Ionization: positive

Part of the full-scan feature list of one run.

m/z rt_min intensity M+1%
160.987 1.72 1.4e4 -
187.055 1.72 5.8e3 -
203.034 1.72 8.7e3 -
273.955 1.73 1.3e4 -
118.122 1.74 8.8e3 -
275.077 1.76 2.6e4 12
137.046 1.77 3.1e4 -
275.073 1.77 2.7e4 11
291.049 1.77 1.8e4 -
293.074 1.77 1.4e4 14
188.066 1.77 4.5e4 8
134.117 1.77 1.2e4 9
159.027 1.77 9.4e3 -
79.018 1.78 7.3e3 -
257.975 1.80 5.9e3 -
255.945 1.81 7.3e3 -
410.167 1.81 5.9e3 21
297.107 1.82 1.1e4 -
185.023 1.82 6.3e3 -
118.065 1.83 8.8e3 9
146.060 1.83 2.8e4 -
209.092 1.83 2.7e4 11
136.075 1.83 1.2e4 -
174.054 1.83 9.1e3 -
97.991 1.84 2.7e4 -
444.208 1.84 7.5e3 -
167.012 1.85 8.8e3 -
139.018 1.85 6.7e3 -
142.976 1.85 1.7e4 -
118.123 1.86 6.5e3 -
158.961 1.86 6.3e3 -
184.002 1.86 6.2e3 -
320.656 1.87 1.9e4 33
630.080 1.87 1.5e4 -
355.041 1.87 1.4e4 21
542.066 1.87 1.4e4 18
327.060 1.87 1.3e4 23
334.521 1.87 8.7e3 -
668.032 1.87 5.9e3 -
346.033 1.87 1.8e4 22
112.050 1.87 1.5e4 -
630.086 1.87 1.4e4 23
152.056 1.88 2.4e4 -
354.028 1.88 1.3e4 -
263.071 1.88 1.2e4 -
653.108 1.88 1.1e4 -
310.174 1.88 8.0e3 22
284.157 1.88 9.2e3 -
669.106 1.89 2.0e4 31
479.580 1.89 8.7e3 -
707.050 1.89 6.3e3 63
498.553 1.89 6.3e3 48
167.090 1.89 4.8e4 -
166.218 1.89 3.4e4 -
267.029 1.89 1.9e4 -
188.068 1.89 1.4e4 -
333.990 1.89 1.0e4 -
119.072 1.90 5.3e4 -
534.189 1.90 5.2e4 25
149.060 1.90 4.9e4 9
120.879 1.90 3.8e4 -
93.070 1.90 2.8e4 11
204.032 1.90 2.2e4 -
117.057 1.90 1.9e4 -
391.093 1.90 1.6e4 16
234.059 1.90 1.5e4 -
467.078 1.90 1.2e4 -
518.212 1.90 1.2e4 -
556.169 1.90 1.2e4 -
245.061 1.90 8.4e3 -
572.638 1.90 8.2e3 16
462.635 1.90 7.6e3 71
380.096 1.90 7.3e3 63
77.038 1.90 3.0e4 -
131.049 1.90 2.0e4 10
388.084 1.90 1.8e4 38
302.001 1.90 1.7e4 10
470.624 1.90 1.2e4 46
564.150 1.90 1.2e4 70
453.062 1.90 1.1e4 21
286.574 1.90 1.1e4 35
759.192 1.90 7.8e3 39
353.134 1.90 7.8e3 29
385.084 1.90 7.7e3 -
210.051 1.90 5.8e3 -
247.128 1.91 2.7e4 11
488.282 1.91 5.9e3 -
307.065 1.92 4.4e4 10
550.117 1.92 5.7e3 24
323.037 1.92 5.5e3 -
153.041 1.92 4.6e4 -
285.083 1.92 1.1e4 -
306.049 1.93 1.1e4 -
112.050 1.93 9.2e3 -
462.100 1.93 6.9e3 -
367.148 1.93 3.3e4 17
298.115 1.93 3.2e4 -
357.249 1.93 7.4e3 18
244.165 1.93 6.7e3 -
576.243 1.95 5.8e3 30
240.102 1.96 1.2e4 18
263.596 1.97 3.4e4 5
152.056 1.97 3.3e4 -
250.093 1.97 2.4e4 -
136.062 1.97 9.4e3 -
310.128 1.97 2.7e4 15
574.127 1.97 1.4e4 19
328.136 1.97 1.0e4 14
306.541 1.97 8.4e3 -
321.059 1.98 1.9e4 14
137.045 1.98 2.1e4 -
282.119 1.98 1.5e4 -
350.705 1.98 9.9e3 35
587.178 1.98 8.5e3 31
298.115 1.99 3.1e4 -
149.047 1.99 6.7e3 -
221.093 2.00 2.2e4 -
600.344 2.00 1.3e4 23
250.038 2.00 6.0e3 -
381.702 2.01 6.2e3 -
398.198 2.02 3.8e4 -
88.952 2.02 2.2e4 -
198.941 2.02 1.7e4 -
77.039 2.02 9.8e3 -
273.955 2.02 9.7e3 -
141.000 2.02 9.2e3 -
231.907 2.02 8.4e3 -
101.949 2.02 5.9e3 -
91.052 2.02 5.8e3 -
214.090 2.02 5.1e4 -
110.008 2.02 1.8e4 -
141.958 2.02 1.7e4 -
153.041 2.02 7.4e3 -
291.069 2.02 6.4e3 -
158.961 2.02 6.1e3 -
272.936 2.02 5.5e3 -
308.086 2.03 2.5e4 12
298.132 2.03 7.3e3 -
387.181 2.03 5.5e3 -
446.197 2.04 1.8e4 39
315.678 2.04 1.4e4 38
128.019 2.04 1.4e4 -
297.801 2.04 1.3e4 -
438.212 2.04 6.6e3 50
285.487 2.04 5.7e3 -
324.059 2.04 5.7e3 -
283.127 2.04 5.5e3 40
407.688 2.04 1.3e4 37
201.124 2.05 6.0e3 14
247.128 2.05 1.8e4 -
472.239 2.05 1.2e4 20
187.098 2.05 1.0e4 22
280.119 2.05 6.7e3 -
324.677 2.05 6.0e3 32
273.058 2.06 2.5e4 -
137.046 2.06 1.4e4 -
218.151 2.06 5.6e3 -
311.124 2.06 3.0e4 15
276.181 2.06 1.2e4 15
295.129 2.07 3.4e4 10
358.695 2.07 1.8e4 45
290.945 2.08 5.6e3 -
427.141 2.09 3.1e4 19
279.092 2.09 6.6e3 -
242.100 2.11 3.6e4 -
258.064 2.11 3.3e4 -
150.050 2.11 1.0e4 -
202.108 2.11 1.0e4 -
129.536 2.11 9.8e3 -
299.092 2.11 8.4e3 -
276.075 2.11 7.9e3 -
317.101 2.11 5.5e3 -
138.541 2.11 1.0e4 -
236.073 2.11 6.3e3 -
366.696 2.12 1.1e4 36
170.081 2.12 9.0e3 -
298.042 2.12 6.1e3 -
350.087 2.13 3.5e4 13
312.129 2.13 3.2e4 11
384.116 2.14 3.9e4 14
252.074 2.14 6.8e3 -
344.687 2.15 3.7e4 33
201.123 2.15 1.6e4 10
229.118 2.15 1.1e4 -
488.283 2.15 9.5e3 22
347.854 2.15 9.3e3 -
363.658 2.15 8.0e3 37
242.776 2.15 6.3e3 -
521.268 2.15 6.0e3 49
367.196 2.16 6.3e3 -
330.167 2.17 5.5e3 -
390.205 2.18 5.6e3 53
430.700 2.18 1.5e4 48
408.883 2.19 7.6e3 59
284.168 2.19 1.4e4 27
160.987 2.19 1.2e4 -
284.420 2.19 8.5e3 -
345.196 2.19 8.4e3 32
384.558 2.20 1.4e4 59
207.111 2.20 9.1e3 -
218.151 2.20 7.0e3 -
378.555 2.20 5.6e3 68
272.933 2.20 5.8e3 -
543.276 2.21 9.5e3 -
334.161 2.22 3.0e4 14
402.190 2.22 1.0e4 43
254.135 2.22 9.9e3 -
195.064 2.22 6.7e3 -
593.328 2.22 5.1e4 25
446.258 2.22 4.9e4 20
316.143 2.22 3.5e4 28
349.208 2.22 7.7e3 18
615.310 2.22 7.0e3 27
637.289 2.22 6.2e3 -
517.261 2.23 4.8e4 20
729.412 2.23 2.4e4 32
630.344 2.23 1.6e4 -
213.159 2.23 6.9e3 -
384.184 2.23 3.2e4 37
256.459 2.23 1.5e4 34
356.205 2.23 1.0e4 43
730.412 2.23 7.6e3 28
585.288 2.23 6.4e3 33
302.196 2.24 2.6e4 -
485.355 2.24 9.9e3 -
206.048 2.25 1.2e4 -
185.022 2.25 8.1e3 -
266.648 2.26 5.7e3 -
391.227 2.26 2.3e4 54
364.716 2.26 6.9e3 -
296.136 2.27 3.2e4 -
229.155 2.27 1.9e4 -
142.976 2.27 2.3e4 -
318.177 2.27 8.5e3 44
476.759 2.28 1.1e4 -
181.072 2.28 1.4e4 -
366.191 2.29 1.7e4 50
340.685 2.29 1.2e4 35
557.784 2.29 7.3e3 60
239.149 2.30 8.8e3 -
298.097 2.30 1.5e4 -
136.062 2.30 6.1e3 -
375.188 2.31 7.9e3 -
566.257 2.31 2.3e4 60
428.227 2.31 6.8e3 63
390.490 2.31 6.3e3 50
601.333 2.32 1.4e4 32
227.078 2.33 5.4e4 13
348.176 2.33 1.0e4 20
346.222 2.33 1.0e4 -
276.181 2.33 6.7e3 -
615.318 2.33 6.0e3 23
289.049 2.33 5.3e4 16
130.066 2.33 5.0e4 13
485.359 2.33 5.0e4 25
243.044 2.33 3.1e4 -
160.077 2.33 2.8e4 -
306.039 2.33 1.9e4 12
243.184 2.33 1.9e4 -
284.071 2.33 1.5e4 -
689.167 2.33 1.4e4 30
229.155 2.33 1.2e4 -
373.001 2.33 1.1e4 -
273.071 2.33 9.1e3 -
466.108 2.33 9.0e3 53
680.354 2.33 5.9e3 -
593.327 2.34 1.6e4 29
91.054 2.34 1.5e4 9
341.011 2.34 1.0e4 -
345.088 2.34 7.8e3 38
365.182 2.34 7.7e3 45
389.204 2.34 6.7e3 25
261.143 2.35 4.8e4 -
474.752 2.35 9.9e3 53
590.311 2.35 5.6e3 -
708.361 2.36 1.1e4 49
566.891 2.36 7.5e3 -
708.107 2.37 7.4e3 106
567.091 2.37 6.8e3 -
698.383 2.37 6.9e3 39
386.626 2.37 5.7e3 -
441.332 2.38 1.0e4 24
335.855 2.38 9.6e3 54
577.262 2.38 7.5e3 -
512.280 2.38 6.8e3 -
341.858 2.38 5.6e3 -
221.169 2.38 8.0e3 -
332.178 2.39 5.6e3 -
534.289 2.39 6.3e3 76
561.539 2.40 6.8e3 36
239.966 2.40 5.6e3 -
413.140 2.40 1.3e4 15
618.814 2.41 5.7e3 41
132.102 2.42 1.3e4 -
244.117 2.42 1.1e4 -
390.187 2.42 1.1e4 17
299.092 2.42 7.3e3 -
442.558 2.42 1.6e4 63
448.569 2.42 6.4e3 63
283.175 2.43 1.8e4 -
288.169 2.43 1.6e4 32
572.290 2.43 6.4e3 82
155.155 2.45 4.5e4 9
255.945 2.45 1.2e4 -
316.211 2.45 1.6e4 18
328.700 2.46 9.0e3 34
272.936 2.46 6.7e3 -
548.948 2.46 5.7e3 78
651.806 2.46 2.5e4 65
501.745 2.46 1.4e4 48
335.898 2.46 8.2e3 -
347.480 2.46 6.2e3 -
336.149 2.46 5.6e3 -
434.876 2.47 4.0e4 64
447.523 2.47 2.0e4 71
118.122 2.47 5.6e3 -
454.727 2.48 9.8e3 48
301.120 2.48 6.1e3 -
417.242 2.48 5.5e3 39
458.556 2.48 3.0e4 72
471.204 2.48 1.1e4 69
687.326 2.48 1.1e4 72
477.561 2.49 2.6e4 76
424.895 2.49 1.0e4 75
715.832 2.49 6.7e3 73
384.771 2.49 1.4e4 41
128.019 2.50 1.4e4 -
174.022 2.50 1.1e4 -
760.881 2.50 8.2e3 73
407.152 2.50 6.5e3 42
520.241 2.50 1.2e4 80
257.184 2.50 9.1e3 -
465.230 2.51 1.0e4 -
208.097 2.51 7.3e3 -
446.749 2.51 5.8e3 -
344.182 2.51 1.1e4 -
465.239 2.51 8.4e3 -
198.939 2.52 1.5e4 -
188.920 2.52 1.4e4 -
318.879 2.52 1.3e4 -
136.076 2.52 1.1e4 -
194.153 2.52 1.0e4 -
273.955 2.52 9.2e3 -
100.112 2.52 8.1e3 -
101.950 2.52 6.9e3 -
77.039 2.52 6.6e3 -
280.097 2.52 6.3e3 -
364.188 2.52 1.3e4 -
585.372 2.52 7.7e3 34
517.909 2.53 2.4e4 83
784.341 2.53 2.1e4 76
535.881 2.53 2.0e4 82
402.414 2.53 1.4e4 -
490.210 2.53 1.4e4 75
388.682 2.53 1.1e4 63
488.281 2.53 1.1e4 25
388.932 2.53 1.1e4 -
530.557 2.53 1.0e4 98
120.081 2.53 9.6e3 -
393.430 2.53 9.6e3 -
776.859 2.53 9.3e3 54
803.313 2.53 8.0e3 62
548.527 2.53 7.3e3 76
795.330 2.53 7.0e3 82
528.552 2.53 6.5e3 72
417.243 2.53 6.5e3 -
521.732 2.53 6.1e3 -
402.166 2.54 1.6e4 -
594.804 2.54 1.5e4 57
195.087 2.54 1.1e4 -
166.085 2.54 8.1e3 -
617.325 2.54 7.6e3 -
279.092 2.54 7.3e3 -
551.283 2.54 1.2e4 47
360.191 2.54 9.0e3 35
409.521 2.54 7.8e3 -
560.252 2.55 6.7e3 73
349.184 2.56 5.2e4 12
327.201 2.56 2.5e4 16
344.227 2.56 1.6e4 -
481.222 2.56 2.0e4 45
464.844 2.56 6.4e3 -
464.641 2.56 5.6e3 -
272.933 2.57 7.4e3 -
239.966 2.57 5.6e3 -
465.047 2.57 5.6e3 -
378.160 2.57 2.4e4 51
519.245 2.57 1.3e4 55
255.945 2.57 1.1e4 -
566.731 2.57 9.4e3 -
492.254 2.58 6.2e3 33
358.197 2.58 1.8e4 -
403.199 2.58 6.6e3 18
583.277 2.59 2.1e4 60
459.987 2.59 1.2e4 46
471.596 2.59 9.1e3 80
401.839 2.59 7.3e3 71
612.980 2.59 6.1e3 94
144.102 2.60 1.3e4 -
269.079 2.60 1.1e4 -
